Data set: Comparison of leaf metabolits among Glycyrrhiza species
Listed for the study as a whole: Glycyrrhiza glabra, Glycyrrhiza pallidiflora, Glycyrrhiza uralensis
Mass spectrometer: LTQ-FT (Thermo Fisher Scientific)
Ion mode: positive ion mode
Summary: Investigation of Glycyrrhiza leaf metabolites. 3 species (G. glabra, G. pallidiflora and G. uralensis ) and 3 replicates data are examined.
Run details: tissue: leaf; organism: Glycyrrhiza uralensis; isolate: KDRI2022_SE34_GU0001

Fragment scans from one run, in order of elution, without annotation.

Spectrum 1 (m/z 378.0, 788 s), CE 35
mz,intensity
310.0,100

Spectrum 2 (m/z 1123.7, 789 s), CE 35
mz,intensity
1065.6,100
1105.7,24
994.6,7
1037.6,4
1095.7,4

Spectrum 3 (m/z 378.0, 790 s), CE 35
mz,intensity
310.0,100

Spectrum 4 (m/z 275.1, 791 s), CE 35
mz,intensity
185.1,100
257.2,68
229.1,36
263.4,27
232.9,24
247.0,20
265.5,13
113.1,13
266.3,13
253.2,10

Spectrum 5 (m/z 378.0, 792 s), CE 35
mz,intensity
310.0,100

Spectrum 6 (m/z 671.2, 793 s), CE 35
mz,intensity
481.2,100
523.3,13
307.2,12
519.2,11
387.2,9
595.3,6
635.2,4
539.2,4
653.3,3

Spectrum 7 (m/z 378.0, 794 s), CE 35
mz,intensity
310.0,100

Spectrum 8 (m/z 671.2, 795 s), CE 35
mz,intensity
481.2,100
307.2,13
523.2,12
519.2,10
387.1,9
595.3,5
635.3,4

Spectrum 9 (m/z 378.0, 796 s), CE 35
mz,intensity
310.0,100

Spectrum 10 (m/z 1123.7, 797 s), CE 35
mz,intensity
1065.6,100
1105.7,24
994.6,8
1037.6,4
1095.6,4

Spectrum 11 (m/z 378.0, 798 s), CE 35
mz,intensity
310.0,100

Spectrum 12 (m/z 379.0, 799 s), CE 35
mz,intensity
311.0,100
310.0,29

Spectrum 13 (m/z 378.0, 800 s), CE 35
mz,intensity
310.0,100

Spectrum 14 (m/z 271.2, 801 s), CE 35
mz,intensity
253.2,100
262.1,62
254.0,43
243.1,25
141.1,22
135.0,22
230.1,21
225.1,19
229.5,17
240.1,16

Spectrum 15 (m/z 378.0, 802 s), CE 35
mz,intensity
310.0,100

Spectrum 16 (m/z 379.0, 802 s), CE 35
mz,intensity
311.0,100
310.1,39

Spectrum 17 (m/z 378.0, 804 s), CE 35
mz,intensity
310.0,100

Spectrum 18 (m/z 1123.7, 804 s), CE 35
mz,intensity
1065.6,100
1105.7,25
994.6,8
1037.7,4
1095.7,3

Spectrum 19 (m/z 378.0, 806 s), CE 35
mz,intensity
310.0,100

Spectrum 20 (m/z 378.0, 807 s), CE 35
mz,intensity
310.0,100

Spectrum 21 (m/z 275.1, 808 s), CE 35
mz,intensity
185.1,100
257.2,61
266.2,37
113.0,23
229.1,14
203.1,12
215.1,11
247.1,11
223.4,6
251.8,6

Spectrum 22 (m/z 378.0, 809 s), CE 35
mz,intensity
310.0,100

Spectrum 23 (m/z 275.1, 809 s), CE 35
mz,intensity
185.1,100
257.1,66
265.8,21
113.1,17
194.5,16
266.9,14
175.2,12
200.0,9
215.0,9
187.8,9

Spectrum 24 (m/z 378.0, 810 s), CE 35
mz,intensity
310.0,100

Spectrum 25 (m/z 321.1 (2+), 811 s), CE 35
mz,intensity
256.7,100
383.1,90
130.0,74
312.5,63
512.1,62
289.7,26
552.1,12
247.7,11
423.1,9
384.2,7

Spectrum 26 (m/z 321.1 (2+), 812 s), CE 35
mz,intensity
256.7,100
383.1,85
130.0,72
512.1,60
312.5,52
289.6,20
552.1,11
247.8,9
423.1,9
384.1,7

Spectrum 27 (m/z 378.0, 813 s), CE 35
mz,intensity
310.0,100

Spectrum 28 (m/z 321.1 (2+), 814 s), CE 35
mz,intensity
256.6,100
383.1,85
130.1,68
312.5,59
512.1,52
289.6,25
552.2,12
423.1,8
247.6,8
384.2,8

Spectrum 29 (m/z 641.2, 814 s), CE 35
mz,intensity
383.1,100
512.1,78
623.2,19
494.2,5
423.2,3

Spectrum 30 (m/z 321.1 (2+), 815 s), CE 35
mz,intensity
256.7,100
383.1,89
130.0,72
512.1,58
312.5,55
289.6,26
552.2,12
247.7,10
423.1,8
280.6,8

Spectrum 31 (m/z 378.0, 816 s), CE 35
mz,intensity
310.0,100

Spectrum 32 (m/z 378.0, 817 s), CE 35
mz,intensity
310.0,100

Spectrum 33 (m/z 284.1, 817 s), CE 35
mz,intensity
152.1,100

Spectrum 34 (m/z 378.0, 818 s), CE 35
mz,intensity
310.0,100

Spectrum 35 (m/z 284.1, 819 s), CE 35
mz,intensity
152.1,100

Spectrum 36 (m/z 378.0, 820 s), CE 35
mz,intensity
310.0,100

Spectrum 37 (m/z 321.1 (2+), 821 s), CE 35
mz,intensity
256.7,100
383.1,88
130.1,66
512.1,59
312.5,47
289.6,26
552.2,10
423.2,9
247.6,9
280.6,7

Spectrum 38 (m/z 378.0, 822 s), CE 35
mz,intensity
310.0,100

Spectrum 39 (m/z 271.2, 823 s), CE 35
mz,intensity
253.2,100
209.2,48
243.2,43
254.0,35
225.1,27
230.0,26
262.8,24
227.1,24
187.0,21
241.7,20

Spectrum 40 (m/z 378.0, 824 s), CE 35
mz,intensity
310.0,100

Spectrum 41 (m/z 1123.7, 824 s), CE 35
mz,intensity
1065.6,100
1105.7,24
994.6,7
1037.7,4
1095.7,3

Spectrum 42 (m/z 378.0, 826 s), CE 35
mz,intensity
309.9,100

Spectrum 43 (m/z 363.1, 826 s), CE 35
mz,intensity
201.1,100
317.1,69
185.2,67
166.0,59
165.1,49
345.1,47
303.2,29
227.0,25
327.1,23
331.2,20

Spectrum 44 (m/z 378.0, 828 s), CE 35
mz,intensity
310.0,100

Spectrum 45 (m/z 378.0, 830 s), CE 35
mz,intensity
310.0,100

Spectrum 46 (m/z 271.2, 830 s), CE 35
mz,intensity
209.1,100
253.1,47
243.1,41
254.1,29
225.0,21
227.1,20
229.9,15
197.2,10
211.1,9
141.2,8

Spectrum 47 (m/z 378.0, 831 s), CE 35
mz,intensity
310.0,100

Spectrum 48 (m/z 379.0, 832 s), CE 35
mz,intensity
311.0,100
310.0,31

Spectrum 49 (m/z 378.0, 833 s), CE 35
mz,intensity
310.0,100

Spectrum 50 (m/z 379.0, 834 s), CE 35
mz,intensity
311.0,100
310.0,31

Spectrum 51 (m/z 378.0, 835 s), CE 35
mz,intensity
310.0,100

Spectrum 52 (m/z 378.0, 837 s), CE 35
mz,intensity
310.0,100

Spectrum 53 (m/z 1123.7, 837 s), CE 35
mz,intensity
1065.6,100
1105.7,24
994.6,7
1037.7,4
1095.7,3

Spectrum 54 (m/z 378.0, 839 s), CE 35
mz,intensity
310.0,100

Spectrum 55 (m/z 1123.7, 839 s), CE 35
mz,intensity
1065.6,100
1105.7,24
994.6,7
1037.6,4
1095.6,4

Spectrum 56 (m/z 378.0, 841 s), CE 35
mz,intensity
309.9,100

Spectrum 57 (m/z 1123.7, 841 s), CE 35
mz,intensity
1065.6,100
1105.7,26
994.6,8
1037.6,4
1095.7,4

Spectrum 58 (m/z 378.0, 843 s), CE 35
mz,intensity
310.0,100

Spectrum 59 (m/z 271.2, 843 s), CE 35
mz,intensity
209.0,100
253.0,80
243.1,70
225.1,32
227.1,26
247.7,23
230.1,23
135.1,19
261.8,16
235.2,16

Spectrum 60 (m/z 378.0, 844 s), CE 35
mz,intensity
310.0,100
